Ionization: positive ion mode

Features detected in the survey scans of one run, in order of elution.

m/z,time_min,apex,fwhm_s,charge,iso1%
593.574,17.42,6.9e1,14,-,-
672.624,17.42,5.9e1,5,-,-
565.539,17.42,5.8e1,16,-,-
642.584,17.42,5.7e1,4,-,-
670.611,17.42,4.8e1,14,-,-
708.691,17.42,4.6e1,4,-,-
668.603,17.42,4.4e1,5,-,-
684.196,17.42,3.3e1,4,-,-
617.570,17.43,5.2e1,3,-,-
523.489,17.43,3.5e1,6,-,-
821.575,17.43,3.1e1,4,-,-
226.952,17.43,2.4e1,4,-,-
544.468,17.43,2.1e1,6,-,-
607.583,17.44,7.7e1,17,-,-
588.528,17.44,7.0e1,3,-,-
550.516,17.44,6.7e1,6,-,-
682.637,17.44,5.4e1,6,-,-
661.617,17.44,5.4e1,9,-,-
572.495,17.44,4.3e1,6,-,-
697.624,17.44,3.9e1,6,-,-
556.567,17.44,3.4e1,6,-,-
748.717,17.44,2.9e1,3,-,-
507.459,17.44,2.3e1,6,-,-
353.352,17.44,2.2e1,3,-,-
645.591,17.45,6.5e1,8,-,-
595.586,17.45,5.7e1,9,-,-
573.499,17.45,5.4e1,7,-,-
816.629,17.45,3.5e1,3,-,-
555.566,17.45,2.9e1,5,-,-
406.335,17.45,2.6e1,4,-,-
688.651,17.45,5.1e1,4,-,-
587.514,17.45,4.9e1,21,-,-
643.574,17.45,4.5e1,8,-,-
705.527,17.45,3.9e1,4,-,-
844.617,17.45,2.0e1,5,-,-
722.497,17.45,1.8e1,6,-,-
500.506,17.45,1.4e1,4,-,-
666.640,17.46,7.0e1,7,-,-
562.524,17.46,6.6e1,16,-,-
609.590,17.46,6.4e1,9,-,-
526.521,17.46,5.0e1,8,-,-
537.505,17.46,4.5e1,14,-,-
683.617,17.46,4.2e1,6,-,-
546.483,17.46,4.0e1,6,-,-
686.199,17.46,2.3e1,5,-,-
550.523,17.47,6.6e1,18,-,-
581.563,17.47,6.4e1,4,-,-
677.638,17.47,5.7e1,5,-,-
567.549,17.47,5.6e1,12,-,-
538.517,17.47,5.5e1,4,-,-
742.492,17.47,4.0e1,7,-,-
547.490,17.47,3.7e1,3,-,-
506.462,17.47,3.4e1,5,-,-
701.640,17.47,3.4e1,4,-,-
747.545,17.47,3.3e1,8,-,-
545.470,17.47,3.1e1,14,-,-
510.508,17.47,2.5e1,4,-,-
493.449,17.47,2.2e1,5,-,-
630.579,17.48,7.5e1,6,-,-
644.595,17.48,6.8e1,12,-,-
617.558,17.48,6.3e1,9,-,-
563.520,17.48,5.8e1,10,-,-
522.496,17.48,5.4e1,7,-,-
549.494,17.48,4.6e1,4,-,-
146.984,17.48,4.5e1,5,-,-
528.546,17.48,2.5e1,6,-,-
678.666,17.49,7.7e1,5,-,-
661.630,17.49,5.9e1,9,-,-
577.536,17.49,5.8e1,6,-,-
663.646,17.49,4.9e1,5,-,-
586.525,17.49,4.0e1,9,-,-
771.475,17.49,2.7e1,3,-,-
619.577,17.50,6.6e1,20,-,-
672.614,17.50,6.1e1,3,-,-
568.564,17.50,6.1e1,3,1,48
673.619,17.50,5.0e1,5,-,-
560.505,17.50,4.7e1,20,-,-
573.512,17.50,3.4e1,5,-,-
498.501,17.50,2.4e1,12,-,-
816.644,17.50,1.6e1,3,-,-
582.579,17.50,7.7e1,5,-,-
664.652,17.50,7.3e1,9,-,-
633.602,17.50,6.7e1,6,-,-
629.566,17.50,5.9e1,26,-,-
588.538,17.50,5.5e1,8,-,-
539.528,17.50,3.9e1,6,-,-
584.481,17.50,3.3e1,5,-,-
506.452,17.50,3.2e1,4,-,-
695.497,17.50,2.9e1,4,-,-
519.447,17.50,2.4e1,3,-,-
616.564,17.51,6.3e1,8,-,-
688.659,17.51,5.2e1,6,-,-
601.534,17.51,5.0e1,10,-,-
600.529,17.51,5.0e1,4,-,-
763.530,17.51,4.0e1,8,-,-
512.513,17.51,3.6e1,6,-,-
664.460,17.51,3.2e1,4,-,-
729.601,17.51,3.1e1,6,-,-
727.655,17.51,2.9e1,6,-,-
612.525,17.51,2.7e1,4,-,-
273.168,17.51,2.3e1,4,-,-
640.562,17.52,5.4e1,7,-,-
574.514,17.52,5.3e1,5,-,-
669.601,17.52,5.0e1,4,-,-
655.576,17.52,4.2e1,6,-,-
722.674,17.52,3.8e1,4,-,-
508.480,17.52,3.4e1,8,-,-
740.665,17.52,2.9e1,3,-,-
543.452,17.52,2.7e1,8,-,-
440.356,17.52,2.7e1,7,-,-
564.545,17.53,7.2e1,6,-,-
674.648,17.53,5.8e1,6,-,-
406.329,17.53,3.3e1,5,-,-
528.414,17.53,2.1e1,6,-,-
226.949,17.53,1.8e1,5,-,-
331.207,17.53,1.6e1,5,-,-
652.648,17.54,7.2e1,5,-,-
663.456,17.54,5.0e1,4,-,-
693.661,17.54,4.6e1,7,-,-
716.677,17.54,4.5e1,7,-,-
523.490,17.54,3.8e1,7,-,-
583.491,17.54,1.6e1,5,-,-
602.549,17.55,6.4e1,3,-,-
593.564,17.55,6.0e1,8,-,-
675.640,17.55,4.8e1,4,-,-
572.508,17.55,4.1e1,6,-,-
678.653,17.56,6.7e1,6,-,-
600.540,17.56,4.5e1,4,-,-
542.546,17.56,3.3e1,4,-,-
691.692,17.56,3.3e1,3,-,-
570.473,17.56,2.6e1,4,-,-
775.590,17.56,1.9e1,4,-,-
391.282,17.56,1.8e1,4,-,-
504.442,17.56,1.7e1,4,-,-
495.457,17.56,1.7e1,4,-,-
552.531,17.56,6.9e1,8,-,-
764.531,17.56,6.2e1,9,-,-
603.550,17.56,6.1e1,10,-,-
686.617,17.56,5.9e1,4,-,-
680.666,17.56,5.4e1,4,-,-
371.280,17.56,2.6e1,6,-,-
536.504,17.57,5.0e1,10,-,-
643.582,17.57,4.6e1,6,-,-
510.485,17.57,4.3e1,4,-,-
627.541,17.57,3.7e1,3,-,-
573.503,17.57,3.6e1,3,-,-
217.103,17.57,3.0e1,9,-,-
128.143,17.58,7.1e1,3,-,-
609.597,17.59,6.2e1,7,-,-
694.673,17.59,5.4e1,7,-,-
445.313,17.59,4.1e1,12,-,-
567.558,17.59,3.7e1,3,-,-
699.639,17.59,3.3e1,6,-,-
521.467,17.59,3.0e1,12,-,-
776.747,17.59,2.8e1,4,-,-
143.155,17.59,1.9e1,3,-,-
102.128,17.60,4.4e1,18,-,-
613.535,17.60,4.1e1,3,-,-
545.460,17.60,3.7e1,6,-,-
684.632,17.60,3.7e1,3,-,-
569.561,17.60,2.9e1,4,-,-
380.328,17.60,2.3e1,6,-,-
102.092,17.60,2.2e1,6,-,-
116.109,17.60,1.8e1,3,-,-
621.592,17.61,7.0e1,11,-,-
706.663,17.61,5.8e1,5,-,-
570.582,17.61,4.3e1,3,-,-
663.646,17.62,6.8e1,12,-,-
647.609,17.62,5.6e1,5,-,-
685.607,17.62,3.9e1,5,-,-
670.614,17.62,3.6e1,6,-,-
362.921,17.62,2.1e1,7,-,-
226.951,17.63,7.5e1,7,-,-
602.549,17.63,6.8e1,13,-,-
548.508,17.63,5.9e1,14,-,-
158.966,17.63,4.2e1,10,-,-
615.539,17.63,3.9e1,4,-,-
510.475,17.63,3.7e1,4,-,-
726.674,17.63,3.2e1,10,-,-
430.907,17.63,3.2e1,3,-,-
429.317,17.63,2.9e1,4,-,-
273.164,17.63,2.8e1,6,-,-
182.193,17.63,2.3e1,3,-,-
401.939,17.63,1.4e1,4,-,-
652.639,17.64,6.8e1,7,-,-
682.644,17.64,4.7e1,6,-,-
715.675,17.64,3.1e1,5,-,-
731.603,17.64,2.3e1,4,-,-
500.506,17.64,1.5e1,5,-,-
661.622,17.65,5.7e1,10,-,-
751.520,17.65,5.3e1,7,-,-
651.636,17.65,5.0e1,6,-,-
677.654,17.65,4.8e1,7,-,-
642.591,17.65,4.7e1,5,-,-
781.184,17.65,4.4e1,3,-,-
570.469,17.65,2.9e1,4,-,-
638.637,17.66,7.2e1,13,-,-
686.630,17.66,5.7e1,7,-,-
265.960,17.66,5.6e1,6,-,-
551.520,17.66,4.0e1,8,-,-
